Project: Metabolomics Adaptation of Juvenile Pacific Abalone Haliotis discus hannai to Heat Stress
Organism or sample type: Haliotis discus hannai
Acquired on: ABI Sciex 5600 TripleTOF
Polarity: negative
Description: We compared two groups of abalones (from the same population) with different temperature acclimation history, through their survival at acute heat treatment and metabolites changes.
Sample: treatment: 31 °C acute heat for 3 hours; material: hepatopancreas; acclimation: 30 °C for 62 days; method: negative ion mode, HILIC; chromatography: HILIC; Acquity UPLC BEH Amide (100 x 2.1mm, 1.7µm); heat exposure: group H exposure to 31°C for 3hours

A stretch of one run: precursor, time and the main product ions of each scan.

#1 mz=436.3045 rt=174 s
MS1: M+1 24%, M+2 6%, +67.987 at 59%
strong (>30%): 78.9576 140.0116 196.0366 239.2357
medium (5-30%): 375.2202

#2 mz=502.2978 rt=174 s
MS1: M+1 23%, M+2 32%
strong (>30%): 227.2013 452.2786
weak (<5%): 305.2453

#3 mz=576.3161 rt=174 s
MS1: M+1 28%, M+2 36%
strong (>30%): 301.2174 526.2916
medium (5-30%): 506.3224
weak (<5%): 224.0666

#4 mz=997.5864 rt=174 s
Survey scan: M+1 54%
strong (>30%): 498.2596 526.2916
medium (5-30%): 301.2149

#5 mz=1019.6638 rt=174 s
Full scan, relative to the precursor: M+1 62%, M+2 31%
strong (>30%): 498.2596

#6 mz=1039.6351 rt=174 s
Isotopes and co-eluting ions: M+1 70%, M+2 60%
strong (>30%): 498.2628
medium (5-30%): 1019.6126
weak (<5%): 301.2174

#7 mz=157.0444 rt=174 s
strong (>30%): 41.9996 97.0055
medium (5-30%): 59.0265 71.0258 114.0329

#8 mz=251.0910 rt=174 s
strong (>30%): 135.0315
medium (5-30%): 114.0298 161.0473
weak (<5%): 97.0042 108.0201

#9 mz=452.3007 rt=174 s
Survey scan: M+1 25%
strong (>30%): 227.2012
weak (<5%): 255.2313

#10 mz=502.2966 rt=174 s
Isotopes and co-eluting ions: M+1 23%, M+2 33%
strong (>30%): 227.2012
medium (5-30%): 452.2754

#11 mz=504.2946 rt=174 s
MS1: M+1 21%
strong (>30%): 227.2012 452.2754
weak (<5%): 228.2042 229.2052 454.2800

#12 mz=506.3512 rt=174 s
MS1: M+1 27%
strong (>30%): 227.2012 281.2431
medium (5-30%): 224.0686 228.2042 229.2095 452.2754 454.2830
weak (<5%): 242.0783

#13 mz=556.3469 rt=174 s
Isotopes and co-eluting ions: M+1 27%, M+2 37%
strong (>30%): 281.2478 506.3221

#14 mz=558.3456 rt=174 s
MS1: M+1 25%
strong (>30%): 281.2478 506.3221
medium (5-30%): 508.3257

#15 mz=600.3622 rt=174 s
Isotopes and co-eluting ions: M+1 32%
strong (>30%): 506.3253 526.2977
medium (5-30%): 224.0665 281.2478 301.2123 508.3257
weak (<5%): 257.2266

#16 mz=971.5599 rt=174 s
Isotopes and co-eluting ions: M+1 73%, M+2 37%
strong (>30%): 452.2754 504.2593
medium (5-30%): 301.2221 453.2771 454.2800 502.2701 503.2658 526.2977 600.3846
weak (<5%): 329.2475 450.3021 455.2209 483.2574 502.6985 919.5611

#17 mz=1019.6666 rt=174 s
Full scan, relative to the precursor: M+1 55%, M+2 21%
strong (>30%): 498.2594
weak (<5%): 301.2172 971.4753

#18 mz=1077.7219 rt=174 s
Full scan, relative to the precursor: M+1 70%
strong (>30%): 498.2562 556.3094
medium (5-30%): 506.3221 1019.6121
weak (<5%): 558.2966 610.1724 1019.7153 1027.6782

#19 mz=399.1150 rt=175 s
strong (>30%): 95.0528 96.9723 97.9685 106.9899 109.0258 111.0202 117.0174 120.9971 123.0306 139.0488 201.1159 209.0833 291.1325 301.1440 306.0977 319.1493 323.0879 361.0782

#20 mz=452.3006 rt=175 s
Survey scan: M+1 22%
strong (>30%): 227.2012
medium (5-30%): 255.2335
weak (<5%): 242.0761

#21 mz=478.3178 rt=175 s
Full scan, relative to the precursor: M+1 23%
strong (>30%): 281.2478
weak (<5%): 227.2012

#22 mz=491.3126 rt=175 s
strong (>30%): 281.2478 447.2565
medium (5-30%): 74.0235 163.0832 187.1092 193.9779 195.9736 250.9745 276.1686 403.2766 478.2904
weak (<5%): 76.0197 118.0473 124.9899 130.0920 164.0717 184.1111 197.9774

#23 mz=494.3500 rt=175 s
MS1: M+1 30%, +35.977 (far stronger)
strong (>30%): 269.2461
medium (5-30%): 78.9576 224.0686 301.2270 432.1869 436.2808 447.2655 450.2722
weak (<5%): 122.9713 140.0066 163.0778 196.0424 197.9695 210.0170 242.0871 257.2288 266.1215 276.1569

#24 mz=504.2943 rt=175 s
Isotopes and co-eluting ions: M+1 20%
strong (>30%): 227.2012
medium (5-30%): 452.2724

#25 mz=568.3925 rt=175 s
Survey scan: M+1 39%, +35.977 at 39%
strong (>30%): 269.2415 494.3116
medium (5-30%): 195.9716 496.3289 518.3232
weak (<5%): 224.0665 291.2404 293.2416 349.2693 480.3271 516.2999

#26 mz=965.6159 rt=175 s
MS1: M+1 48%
strong (>30%): 498.2625
weak (<5%): 269.2553 301.2148 494.3241 496.7266 518.3232

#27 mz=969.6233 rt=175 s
strong (>30%): 452.2694 502.2638
medium (5-30%): 498.2562 965.5712
weak (<5%): 227.1991

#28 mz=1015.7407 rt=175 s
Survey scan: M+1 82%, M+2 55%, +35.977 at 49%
strong (>30%): 502.2701
medium (5-30%): 70.9500 80.9189 127.9467 213.2225 452.2843 474.2421 494.2710 498.2657 500.2816 504.2593 547.3171 919.6122 969.4222 969.5884 979.5999 979.7098 1012.5300

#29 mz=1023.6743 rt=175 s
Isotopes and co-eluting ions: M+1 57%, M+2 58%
strong (>30%): 452.2843 502.2701 506.3316 556.3061 1015.6895
medium (5-30%): 501.2785 504.2657 528.2759 973.6403
weak (<5%): 89.9711 227.1949 450.1082 450.8688 476.2764 478.3027 480.3240 498.2688 499.2637

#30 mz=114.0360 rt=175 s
strong (>30%): 42.0032 59.0244 81.9601

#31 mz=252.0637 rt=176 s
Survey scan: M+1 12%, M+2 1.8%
strong (>30%): 104.0480 132.0452 148.0386
medium (5-30%): 80.0490 108.0435 130.0263 136.0345 158.0281 176.0329 190.0522 208.0584
weak (<5%): 41.0029 42.0005 68.9975 99.0089 106.0284 120.0452 237.0907

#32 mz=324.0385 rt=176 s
strong (>30%): 104.0524 124.0036 132.0419 148.0454 166.0162 176.0348 217.9725 219.9980 231.0344 261.9792 263.0015 306.0167
medium (5-30%): 99.0089 188.0061 190.0522 206.0061 216.0100 218.9674

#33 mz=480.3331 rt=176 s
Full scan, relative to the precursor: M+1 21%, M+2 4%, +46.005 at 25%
strong (>30%): 255.2313
medium (5-30%): 224.0666

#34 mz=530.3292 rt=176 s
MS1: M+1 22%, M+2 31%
strong (>30%): 255.2313 480.3087

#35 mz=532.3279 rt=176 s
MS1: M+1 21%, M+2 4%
strong (>30%): 255.2313 480.3057
medium (5-30%): 482.3127

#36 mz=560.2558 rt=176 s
strong (>30%): 92.9289 269.2508 417.1948 494.3242 508.3195
medium (5-30%): 61.9865 94.9268 171.0053 200.0511 224.0603 267.2346 281.2455 282.2504 283.2523 303.2304 431.2060 492.3048 510.3334

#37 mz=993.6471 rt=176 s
strong (>30%): 498.2595
medium (5-30%): 301.2124

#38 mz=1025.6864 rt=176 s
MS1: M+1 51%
strong (>30%): 530.2999
medium (5-30%): 480.3057

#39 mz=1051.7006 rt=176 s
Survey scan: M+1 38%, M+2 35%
strong (>30%): 480.3087 530.2999
medium (5-30%): 506.3191 531.2938 532.2952 556.3095 975.6631 1025.6252
weak (<5%): 504.2910

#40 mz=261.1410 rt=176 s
strong (>30%): 46.9970
medium (5-30%): 41.9996 66.0347 99.0551 104.0509 129.1018 130.0872 132.0468 142.0225 148.0386 155.1179 169.1378 174.0120 176.0367 183.1133 213.1302
weak (<5%): 80.0540 80.9694

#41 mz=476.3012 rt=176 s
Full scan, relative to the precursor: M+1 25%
strong (>30%): 279.2294

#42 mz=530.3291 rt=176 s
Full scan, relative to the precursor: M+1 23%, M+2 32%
strong (>30%): 255.2336 480.3087
weak (<5%): 224.0687

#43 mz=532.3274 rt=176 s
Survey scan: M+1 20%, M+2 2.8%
strong (>30%): 255.2313 480.3087
medium (5-30%): 482.3127

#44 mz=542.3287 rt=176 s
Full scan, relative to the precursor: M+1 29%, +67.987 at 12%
strong (>30%): 255.2336 480.3087
medium (5-30%): 482.3065 492.3141
weak (<5%): 267.2323

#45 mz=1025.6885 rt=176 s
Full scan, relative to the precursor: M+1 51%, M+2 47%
strong (>30%): 530.2966
medium (5-30%): 480.3087

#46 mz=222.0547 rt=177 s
strong (>30%): 79.9547 124.0052
medium (5-30%): 41.9960 48.9897 57.9743 60.0186 65.0177 71.0495 80.9657 86.0271 91.0581 96.0460 97.0374 100.0408 106.9827 112.0383 138.0629 166.0180

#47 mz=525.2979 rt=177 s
strong (>30%): 276.1687 481.2363
medium (5-30%): 78.9613 118.0443 163.0869 186.0632 204.0683 225.1892 242.1156 327.2210 328.2259 424.2222 451.2749

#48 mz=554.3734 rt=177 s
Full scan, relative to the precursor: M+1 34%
strong (>30%): 255.2314 480.3058 502.2892
medium (5-30%): 224.0687 277.2183 504.3037
weak (<5%): 59.0125 279.2248

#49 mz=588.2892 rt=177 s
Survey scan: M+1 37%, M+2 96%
strong (>30%): 92.9275 255.2336 480.3027 502.2955
medium (5-30%): 94.9255 277.2136 279.2295 504.3101
weak (<5%): 59.0147 278.2230 538.2810 588.2811

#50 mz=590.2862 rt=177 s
strong (>30%): 94.9241
medium (5-30%): 92.9289 271.2075 315.1902 540.2652
weak (<5%): 96.9212 316.0015 538.2680 554.2234

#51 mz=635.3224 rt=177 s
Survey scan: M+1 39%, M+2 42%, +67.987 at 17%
strong (>30%): 369.1798 599.3110
medium (5-30%): 94.9255 170.0493 315.0978 337.1586 352.1617 368.1841 386.2016 400.2038 422.1927 457.2202 483.2206 485.1533 502.2482 581.3111 597.2178 617.2642

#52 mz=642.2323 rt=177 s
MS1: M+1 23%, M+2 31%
strong (>30%): 146.8680
medium (5-30%): 144.8652 148.8639 554.2267 590.2051 592.2177 599.3214 635.2344
weak (<5%): 171.0017 316.0090 369.1798 408.0006 411.1034 483.2083 489.4778 503.1273 556.2367 562.2019

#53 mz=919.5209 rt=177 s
strong (>30%): 152.9917 237.1059 431.2265
medium (5-30%): 70.9500 540.2227 567.2178 732.2232 732.3677 786.2354 788.6409 803.3423 804.3423 819.6553 838.6373 839.3416 839.9931 916.5852 916.9852

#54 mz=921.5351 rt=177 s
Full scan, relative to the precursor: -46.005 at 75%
strong (>30%): 152.9917 919.4720
medium (5-30%): 72.9934 323.1890 327.1549 337.1354 429.8851 431.2148 432.2397 433.2220 487.2138 526.8010 862.3578 883.3240 883.4660 885.4429 918.6370 919.6127

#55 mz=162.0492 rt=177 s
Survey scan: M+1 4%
strong (>30%): 119.0358
medium (5-30%): 41.0155 42.0005 67.0343 79.9560 92.0248
weak (<5%): 65.0155 120.0175

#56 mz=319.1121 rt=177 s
strong (>30%): 57.9764 99.0607 109.0288 141.0662 147.0588 155.0707 189.0713
medium (5-30%): 41.9987 46.9979 73.0294 93.0698 106.9856 113.0386 114.0569 119.0404 121.0404 159.1218 203.1078

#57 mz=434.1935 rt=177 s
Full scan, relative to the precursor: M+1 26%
strong (>30%): 161.0438 180.0343 253.0985 267.1175 268.1175 269.1332 283.0939 322.1642 348.1725 360.1390 374.1485 375.1631 390.1831 392.1593 404.1211 419.1461
medium (5-30%): 41.9978 122.0521

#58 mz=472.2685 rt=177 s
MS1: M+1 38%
strong (>30%): 275.1981
weak (<5%): 196.0366 214.0462 231.2117

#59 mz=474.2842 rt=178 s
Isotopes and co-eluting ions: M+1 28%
strong (>30%): 277.2159
medium (5-30%): 275.1957

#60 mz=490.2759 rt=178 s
strong (>30%): 213.1836
medium (5-30%): 438.2528
weak (<5%): 214.1902 242.0806 440.2762

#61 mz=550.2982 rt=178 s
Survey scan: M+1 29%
strong (>30%): 275.1981 500.2755
weak (<5%): 224.0645

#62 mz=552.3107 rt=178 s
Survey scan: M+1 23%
strong (>30%): 275.2004 277.2183 500.2692 502.2892
medium (5-30%): 224.0645 253.2193 478.2875

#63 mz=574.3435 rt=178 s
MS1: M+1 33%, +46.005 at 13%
strong (>30%): 275.2004 500.2755 502.2860
medium (5-30%): 59.0136 92.9316 277.2136 478.2814
weak (<5%): 224.0750 242.0806 253.2193 516.3002 538.1963

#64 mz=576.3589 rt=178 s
strong (>30%): 277.2089 301.2125 502.1349 502.2892 519.1492 526.2851
medium (5-30%): 59.0136 94.9296 224.0835 242.0784 257.2289 275.2004 477.1449 497.2187 500.2692 538.2810 545.1365
weak (<5%): 92.9275

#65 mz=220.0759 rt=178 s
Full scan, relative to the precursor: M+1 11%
strong (>30%): 46.9970 132.0452 205.1337
medium (5-30%): 42.0014 43.0221 61.9887 71.0128 72.0265 79.9610 82.0326 84.0070 94.0254 103.9822 119.0465 120.0560 128.0755 139.9418 161.0403

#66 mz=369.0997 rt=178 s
strong (>30%): 72.9946 83.0489 85.0251 96.9530 111.0809 114.0554 135.0806 141.0929 152.9796 153.9894 155.0760 157.0122 162.0298 165.0958 169.0155 171.0440 177.1329 181.0540

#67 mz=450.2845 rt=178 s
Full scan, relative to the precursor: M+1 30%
strong (>30%): 253.2148

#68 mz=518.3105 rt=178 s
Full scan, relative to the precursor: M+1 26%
strong (>30%): 241.2134 466.2916
medium (5-30%): 224.0688 468.3026
weak (<5%): 242.2184 243.2277 253.2148

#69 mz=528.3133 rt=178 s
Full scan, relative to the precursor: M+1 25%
strong (>30%): 253.2171 478.2937
medium (5-30%): 224.0667
weak (<5%): 466.2916

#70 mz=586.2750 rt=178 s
strong (>30%): 253.2171 478.2906
medium (5-30%): 92.9275 331.2601
weak (<5%): 224.0709 242.0719 500.2818 510.1907 528.2955 550.2968

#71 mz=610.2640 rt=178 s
strong (>30%): 92.9316 128.8895 574.2142
medium (5-30%): 87.9722 94.9296 195.9697 213.9435 269.9616 287.9738 317.2218 435.2484 457.1241 518.1635 524.2496 542.2367 549.1337 554.2731 560.3142

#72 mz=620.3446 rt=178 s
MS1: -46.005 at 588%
strong (>30%): 570.3079 584.2490
medium (5-30%): 94.9200 122.9730 128.8895 166.0162 253.9846 271.9950 327.2337 345.2497 354.9812 465.1877 505.1973 544.1757 560.2111 566.2242 568.2994 574.1840

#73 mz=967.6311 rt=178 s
strong (>30%): 122.9776 303.2305 345.2419 351.7742 406.1407 413.2232 446.2736 463.2710 471.3883 472.2461 473.2361 474.2669 500.2850 501.2913 570.3046 584.2796 620.1761 931.4467

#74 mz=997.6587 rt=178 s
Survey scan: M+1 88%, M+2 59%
strong (>30%): 516.2747
medium (5-30%): 78.9202 193.9702 268.8014 311.1564 345.2079 359.2222 420.7445 429.1833 452.2667 466.2885 500.2755 501.2787 502.2766 504.3069 947.6125 953.4572 967.5815
